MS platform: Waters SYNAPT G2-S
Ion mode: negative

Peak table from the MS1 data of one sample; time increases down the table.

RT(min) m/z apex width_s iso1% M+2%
3.05 160.041 5.7e2 14 - -
3.05 549.163 4.9e2 3 - -
3.07 272.022 8.3e2 10 - -
3.07 492.195 7.2e2 4 - -
3.08 172.992 5.1e3 10 9 4
3.08 472.070 4.4e3 5 17 -
3.08 450.088 3.5e3 4 24 -
3.08 540.056 2.3e3 4 - -
3.08 608.044 1.5e3 4 24 -
3.08 404.081 9.7e2 4 - -
3.08 676.033 9.4e2 4 - -
3.08 744.018 5.3e2 4 - -
3.10 93.035 6.8e2 11 - -
3.10 166.910 5.2e2 34 - -
3.12 432.174 2.9e3 6 23 -
3.12 588.897 7.2e2 14 - -
3.15 242.944 2.1e3 57 - -
3.15 520.909 9.2e2 21 - -
3.15 398.186 4.9e2 5 - -
3.16 316.948 3.1e3 50 - -
3.16 396.127 9.5e2 6 - -
3.16 518.870 7.3e2 46 - -
3.16 339.867 6.1e2 60 - -
3.16 298.942 5.6e2 18 - -
3.16 514.892 5.5e2 38 - -
3.18 248.961 4.0e3 55 - -
3.18 242.046 6.3e2 10 - -
3.20 180.973 2.0e3 57 - -
3.20 310.931 1.4e3 45 - -
3.21 489.232 1.9e3 9 - -
3.21 146.961 8.6e2 43 - -
3.23 117.055 7.1e2 11 - -
3.25 384.935 1.7e3 56 - -
3.25 452.923 1.3e3 45 - -
3.25 450.883 8.4e2 22 - -
3.27 360.914 5.0e2 33 - -
3.28 224.939 7.2e2 24 - -
3.30 378.918 1.3e3 49 - -
3.30 398.867 5.3e2 19 - -
3.33 295.140 2.8e3 5 - -
